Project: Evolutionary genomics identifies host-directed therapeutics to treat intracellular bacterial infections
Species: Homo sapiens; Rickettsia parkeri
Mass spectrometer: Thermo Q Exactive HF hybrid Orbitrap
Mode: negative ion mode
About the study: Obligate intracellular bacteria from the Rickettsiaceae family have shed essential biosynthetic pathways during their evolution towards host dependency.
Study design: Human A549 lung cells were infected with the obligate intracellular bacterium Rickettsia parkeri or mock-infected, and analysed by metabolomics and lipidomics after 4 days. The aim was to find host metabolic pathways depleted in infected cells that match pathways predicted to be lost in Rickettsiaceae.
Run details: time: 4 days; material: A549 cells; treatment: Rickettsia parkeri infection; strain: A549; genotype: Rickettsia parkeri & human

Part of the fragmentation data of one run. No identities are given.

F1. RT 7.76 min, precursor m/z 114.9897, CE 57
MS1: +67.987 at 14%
1. 87.3873 : 100
2. 58.5741 : 92
3. 61.1796 : 89
4. 61.0966 : 87

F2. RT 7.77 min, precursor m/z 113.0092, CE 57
1. 84.9908 : 100
2. 75.8735 : 43

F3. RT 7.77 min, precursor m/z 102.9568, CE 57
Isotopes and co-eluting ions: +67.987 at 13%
1. 57.6746 : 100
2. 59.2668 : 99
3. 69.1741 : 98
4. 60.2092 : 93

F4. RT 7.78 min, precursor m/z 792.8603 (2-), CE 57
1. 112.9856 : 100
2. 316.9477 : 47
3. 384.9352 : 43
4. 248.9606 : 38
5. 452.9223 : 23
6. 180.9730 : 12
7. 520.9084 : 12
8. 588.9032 : 6
9. 656.8828 : 4
10. 384.9917 : 2
11. 170.1263 : 2
12. 164.6440 : 1
13. 113.0093 : 1
14. 128.6885 : 1
15. 613.9848 : 1
16. 126.5296 : 1
17. 474.0167 : 1
18. 156.1604 : 1
19. 231.9982 : 1

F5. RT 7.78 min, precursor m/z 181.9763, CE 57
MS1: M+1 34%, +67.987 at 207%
1. 113.9887 : 100
2. 112.9858 : 51
3. 71.0140 : 23
4. 102.0272 : 19
5. 90.0278 : 17
6. 72.0172 : 17
7. 101.9959 : 15
8. 120.0405 : 15

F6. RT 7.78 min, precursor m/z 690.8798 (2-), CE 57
1. 112.9856 : 100
2. 248.9608 : 32
3. 316.9473 : 31
4. 384.9351 : 20
5. 452.9243 : 14
6. 180.9737 : 12
7. 520.9106 : 10
8. 588.8984 : 6
9. 113.0058 : 3
10. 430.2134 : 3
11. 170.2719 : 3
12. 120.7525 : 3
13. 934.7120 : 3
14. 137.8964 : 3
15. 307.8467 : 3
16. 124.2816 : 3
17. 118.5946 : 2

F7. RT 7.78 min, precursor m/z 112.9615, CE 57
1. 84.9907 : 100
2. 83.9886 : 46
3. 52.7924 : 41
4. 59.1903 : 38
5. 66.2633 : 36

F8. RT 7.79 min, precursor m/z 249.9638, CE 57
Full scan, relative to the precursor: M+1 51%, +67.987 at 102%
1. 112.9856 : 100
2. 113.9889 : 90
3. 192.0953 : 4
4. 61.0343 : 4

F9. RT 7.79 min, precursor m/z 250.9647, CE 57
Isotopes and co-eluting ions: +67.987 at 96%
1. 112.9857 : 100
2. 114.9899 : 94
3. 165.7526 : 12
4. 75.8015 : 10
5. 51.4417 : 10
6. 57.2092 : 10
7. 145.1742 : 9
8. 71.1201 : 9

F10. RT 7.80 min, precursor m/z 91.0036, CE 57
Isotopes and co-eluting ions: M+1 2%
1. 84.4103 : 100

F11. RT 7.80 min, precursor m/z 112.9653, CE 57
1. 84.9908 : 100
2. 56.0407 : 61
3. 109.1087 : 57
4. 62.8975 : 57
5. 103.9864 : 56

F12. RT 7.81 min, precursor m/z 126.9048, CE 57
1. 126.9049 : 100
2. 57.7662 : 2
3. 104.5072 : 2

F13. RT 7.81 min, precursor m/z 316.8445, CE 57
1. 112.9856 : 100
2. 180.9730 : 12
3. 112.9627 : 2
4. 248.9610 : 2

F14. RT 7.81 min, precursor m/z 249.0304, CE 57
1. 112.9856 : 100
2. 180.9727 : 2
3. 113.0111 : 1
4. 84.9907 : 1

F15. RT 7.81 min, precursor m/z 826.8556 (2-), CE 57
1. 248.9604 : 100
2. 316.9476 : 58
3. 180.9730 : 53
4. 384.9345 : 50
5. 520.9081 : 44
6. 588.8960 : 40
7. 452.9220 : 35
8. 724.8762 : 19
9. 656.8844 : 17
10. 860.8486 : 9
11. 267.0798 : 9
12. 196.3939 : 7

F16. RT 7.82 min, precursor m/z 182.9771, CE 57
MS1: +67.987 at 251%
1. 114.9896 : 100
2. 112.9859 : 60
3. 117.1284 : 47
4. 94.0307 : 41
5. 92.1304 : 40

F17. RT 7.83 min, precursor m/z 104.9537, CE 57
1. 76.0811 : 100
2. 88.2095 : 98
3. 57.3331 : 88
4. 55.8951 : 85

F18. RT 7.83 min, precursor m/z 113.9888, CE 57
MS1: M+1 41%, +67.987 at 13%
1. 86.0586 : 100
2. 55.7737 : 93
3. 54.0131 : 92
4. 51.3558 : 91
5. 57.5059 : 90
6. 72.4841 : 90
7. 68.7970 : 89

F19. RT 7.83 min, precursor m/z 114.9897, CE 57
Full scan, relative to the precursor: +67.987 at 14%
1. 72.9674 : 100
2. 76.2453 : 93
3. 65.9923 : 91
4. 72.6061 : 91
5. 83.6664 : 83
6. 59.7032 : 82

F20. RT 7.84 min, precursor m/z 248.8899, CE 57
1. 112.9856 : 100
2. 180.9725 : 2
3. 112.9616 : 2

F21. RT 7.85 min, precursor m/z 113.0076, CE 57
1. 93.1820 : 100
2. 58.6748 : 98
3. 99.5002 : 98
4. 72.3318 : 97
5. 71.7876 : 96
6. 73.5032 : 92

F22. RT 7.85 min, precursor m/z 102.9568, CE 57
1. 52.3193 : 100
2. 91.0328 : 90

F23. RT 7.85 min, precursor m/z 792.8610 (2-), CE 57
1. 112.9856 : 100
2. 316.9479 : 40
3. 384.9349 : 36
4. 248.9608 : 35
5. 452.9220 : 22
6. 180.9724 : 12
7. 520.9127 : 11
8. 588.8979 : 6
9. 656.8928 : 4
10. 248.9888 : 3
11. 724.8796 : 2
12. 112.9621 : 2
13. 1288.1570 : 2
14. 687.0258 : 2
15. 407.0274 : 1
16. 316.1911 : 1

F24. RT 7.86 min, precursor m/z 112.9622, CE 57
1. 84.9909 : 100
2. 59.5723 : 51
3. 61.9413 : 51
4. 76.6786 : 48
5. 95.3464 : 47
6. 68.3641 : 45
7. 57.8374 : 43

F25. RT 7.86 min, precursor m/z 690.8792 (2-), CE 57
1. 112.9855 : 100
2. 248.9605 : 43
3. 316.9474 : 27
4. 384.9350 : 24
5. 452.9226 : 18
6. 180.9724 : 17
7. 520.9101 : 14
8. 588.9000 : 5
9. 221.0469 : 5
10. 227.3843 : 4
11. 315.1201 : 4
12. 343.8538 : 4
13. 389.1833 : 4
14. 143.7449 : 4
15. 189.2428 : 4
16. 99.8587 : 4
17. 246.5932 : 4

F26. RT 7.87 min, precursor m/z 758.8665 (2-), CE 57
1. 112.9854 : 100
2. 248.9607 : 36
3. 316.9469 : 33
4. 384.9374 : 22
5. 452.9223 : 19
6. 180.9730 : 18
7. 520.9088 : 18
8. 588.8972 : 13
9. 656.8860 : 6
10. 408.4425 : 5
11. 173.5364 : 5
12. 177.5316 : 4
13. 1151.5728 : 4
14. 195.9950 : 4

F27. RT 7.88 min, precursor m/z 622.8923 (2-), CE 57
1. 112.9855 : 100
2. 316.9467 : 28
3. 248.9610 : 26
4. 384.9350 : 19
5. 180.9737 : 16
6. 410.7766 : 13
7. 307.0562 : 13
8. 242.9220 : 12
9. 211.6778 : 11

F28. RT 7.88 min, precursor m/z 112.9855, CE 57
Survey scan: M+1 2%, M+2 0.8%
1. 68.2043 : 100
2. 76.0177 : 94
3. 108.2603 : 94

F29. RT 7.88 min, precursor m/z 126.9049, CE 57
1. 126.9049 : 100
2. 115.6174 : 2
3. 118.4551 : 2
4. 78.0264 : 1

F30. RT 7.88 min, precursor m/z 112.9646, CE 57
1. 84.9907 : 100
2. 68.9956 : 31
3. 104.9210 : 5
4. 79.0700 : 5
